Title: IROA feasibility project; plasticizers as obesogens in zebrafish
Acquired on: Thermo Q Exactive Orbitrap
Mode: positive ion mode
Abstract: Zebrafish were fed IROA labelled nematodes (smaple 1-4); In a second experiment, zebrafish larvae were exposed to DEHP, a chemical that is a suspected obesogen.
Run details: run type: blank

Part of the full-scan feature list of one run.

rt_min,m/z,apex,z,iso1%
9.01,102.008,9.3e4,-,-
9.01,90.505,8.6e4,-,-
9.01,73.532,6.5e4,-,-
9.01,167.107,2.2e4,-,-
9.01,363.236,6.6e4,-,-
9.01,201.096,3.3e4,-,-
9.02,345.227,1.0e5,1,24
9.02,291.196,2.9e4,-,-
9.02,309.205,2.0e4,-,-
9.03,221.609,8.6e4,-,-
9.03,327.216,3.3e4,-,-
9.03,385.218,2.9e4,-,-
9.03,70.514,4.3e4,-,-
9.03,235.094,2.4e4,-,-
9.03,210.101,2.0e4,-,-
9.03,74.531,1.6e4,-,-
9.04,151.096,1.8e4,-,-
9.04,224.185,1.2e5,1,12
9.05,83.517,7.4e4,-,-
9.05,279.156,3.4e4,-,-
9.05,252.217,2.6e4,-,-
9.05,296.970,1.8e4,-,-
9.05,145.122,2.3e4,-,-
9.05,329.156,1.8e4,-,-
9.06,222.110,2.8e4,-,-
9.06,380.265,4.5e4,1,23
9.06,210.101,1.8e4,-,-
9.07,73.532,6.9e4,-,-
9.07,92.023,2.9e4,-,-
9.08,113.071,2.0e4,-,-
9.08,273.954,1.9e4,-,-
9.08,177.127,6.6e4,-,-
9.08,232.170,2.4e4,-,-
9.08,101.509,1.8e4,-,-
9.08,102.062,6.9e4,-,-
9.08,183.101,1.7e4,-,-
9.09,175.090,1.8e4,-,-
9.09,81.045,1.7e4,-,-
9.11,79.520,3.4e4,-,-
9.11,102.006,9.8e4,-,-
9.11,363.236,4.7e4,1,21
9.11,82.019,3.8e4,-,-
9.11,146.499,2.4e4,-,-
9.11,81.501,2.1e4,-,-
9.12,90.503,9.4e4,-,-
9.12,83.037,6.3e4,-,-
9.12,99.504,2.3e4,-,-
9.12,73.532,7.1e4,-,-
9.13,99.557,2.4e4,-,-
9.13,90.009,1.7e4,-,-
9.13,195.993,4.7e4,-,-
9.13,237.147,1.6e4,-,-
9.14,102.008,7.8e4,-,-
9.14,88.509,1.6e4,-,-
9.14,91.524,1.2e5,-,-
9.14,102.061,9.4e4,-,-
9.14,83.517,6.9e4,-,-
9.14,201.112,1.7e4,-,-
9.15,83.037,5.6e4,-,-
9.15,90.506,8.4e4,-,-
9.15,329.156,2.1e4,-,-
9.15,109.022,1.0e5,-,-
9.17,77.999,5.3e4,-,-
9.17,81.014,3.9e4,-,-
9.17,441.244,3.5e4,-,-
9.17,223.130,3.1e4,-,-
9.18,90.550,8.4e4,-,-
9.18,183.138,3.1e4,-,-
9.18,95.546,1.7e4,-,-
9.18,142.948,1.6e4,-,-
9.19,90.507,6.2e4,-,-
9.19,81.540,2.1e4,-,-
9.20,269.135,6.4e4,-,-
9.20,73.532,6.8e4,-,-
9.20,114.497,3.8e4,-,-
9.20,177.113,2.4e4,-,-
9.21,199.130,7.7e4,-,-
9.21,177.148,6.1e4,-,-
9.21,99.559,1.7e4,-,-
9.22,83.517,6.9e4,-,-
9.22,181.122,1.8e4,-,-
9.23,219.137,6.3e4,1,23
9.23,139.111,2.9e4,-,-
9.23,277.141,7.7e4,-,-
9.23,209.117,3.6e4,-,-
9.23,157.122,2.9e4,-,-
9.23,227.127,2.0e4,-,-
9.23,268.085,5.4e4,-,-
9.23,211.094,4.6e4,-,-
9.23,221.114,2.5e4,-,-
9.23,206.139,2.0e4,-,-
9.23,152.557,1.8e4,-,-
9.24,143.106,6.8e4,-,-
9.24,251.184,5.9e4,-,-
9.24,134.546,5.6e4,-,-
9.24,153.091,4.2e4,-,-
9.24,268.212,3.7e4,-,-
9.24,97.101,2.9e4,-,-
9.24,144.054,2.9e4,-,-
9.24,273.167,2.7e4,-,-
9.24,107.085,2.3e4,-,-
9.24,147.071,1.9e4,-,-
9.24,135.080,1.8e4,-,-
9.24,283.050,1.7e4,-,-
9.24,175.573,4.0e4,-,-
9.24,281.172,3.5e4,-,-
9.24,99.505,2.2e4,-,-
9.24,81.501,1.9e4,-,-
9.25,90.550,5.8e4,-,-
9.25,97.028,1.8e4,-,-
9.25,293.135,1.6e4,-,-
9.26,126.005,1.8e4,-,-
9.26,83.517,7.8e4,-,-
9.26,81.014,2.9e4,-,-
9.26,82.519,2.9e4,-,-
9.26,167.070,1.6e4,-,-
9.27,141.127,2.3e4,-,-
9.27,344.241,1.9e4,-,-
9.27,91.524,1.2e5,-,-
9.27,83.517,6.2e4,-,-
9.28,102.061,9.6e4,-,-
9.28,90.548,9.5e4,-,-
9.28,73.532,6.8e4,-,-
9.28,74.531,1.8e4,-,-
9.28,113.096,1.7e4,-,-
9.28,89.107,1.7e4,-,-
9.28,129.052,1.6e4,-,-
9.28,140.055,1.6e4,-,-
9.29,102.008,8.3e4,-,-
9.29,441.244,2.9e4,-,-
9.29,102.074,2.0e4,-,-
9.30,173.117,2.6e4,-,-
9.30,77.999,4.2e4,-,-
9.30,72.009,3.2e4,-,-
9.30,147.062,1.9e4,-,-
9.31,109.101,4.2e4,-,-
9.31,195.099,2.3e4,-,-
9.31,102.005,6.5e4,-,-
9.32,100.533,2.3e4,-,-
9.32,116.107,1.8e4,-,-
9.32,135.044,1.8e4,-,-
9.33,83.517,7.2e4,-,-
9.34,79.519,2.7e4,-,-
9.34,81.502,2.0e4,-,-
9.34,90.550,6.4e4,-,-
9.34,155.047,2.4e4,-,-
9.35,205.059,4.5e4,-,-
9.35,239.125,1.7e4,-,-
9.36,83.037,6.7e4,-,-
9.36,145.061,1.8e4,-,-
9.37,144.559,1.1e5,-,-
9.37,84.064,7.5e4,-,-
9.37,81.014,2.4e4,-,-
9.37,241.068,2.2e4,-,-
9.37,222.170,1.1e5,-,-
9.37,156.067,1.1e5,2,19
9.37,99.557,2.8e4,-,-
9.37,79.519,2.5e4,-,-
9.37,159.065,2.1e4,-,-
9.37,234.169,1.9e4,-,-
9.37,220.154,1.7e4,-,-
9.37,201.112,8.3e4,-,-
9.37,135.554,6.1e4,-,-
9.37,82.019,4.3e4,-,-
9.37,223.093,2.2e4,-,-
9.37,126.005,2.0e4,-,-
9.37,275.080,1.9e4,-,-
9.37,105.531,1.7e4,-,-
9.38,155.504,3.0e4,-,-
9.38,161.059,2.2e4,-,-
9.38,101.926,1.9e4,-,-
9.38,90.008,1.7e4,-,-
9.38,90.436,1.7e4,-,-
9.38,256.168,5.2e4,-,-
9.38,229.084,3.9e4,-,-
9.38,239.162,1.7e4,-,-
9.39,99.014,8.3e4,-,-
9.39,108.518,2.6e4,-,-
9.39,83.517,7.4e4,-,-
9.39,79.520,3.3e4,-,-
9.39,97.028,1.9e4,-,-
9.40,73.532,8.0e4,-,-
9.40,114.017,4.6e4,-,-
9.40,103.507,2.5e4,-,-
9.40,90.506,6.7e4,-,-
9.41,102.006,9.7e4,-,-
9.41,70.514,4.7e4,-,-
9.41,251.125,3.1e4,-,-
9.41,99.505,2.7e4,-,-
9.41,126.005,1.8e4,-,-
9.42,211.169,6.6e4,1,9
9.42,98.515,1.6e4,-,-
9.43,245.137,4.0e4,-,-
9.43,110.009,2.4e4,-,-
9.43,103.526,1.6e4,-,-
9.44,208.039,1.2e5,-,-
9.44,168.016,9.8e4,-,-
9.44,83.517,8.1e4,-,-
9.44,73.532,6.8e4,-,-
9.44,81.014,2.9e4,-,-
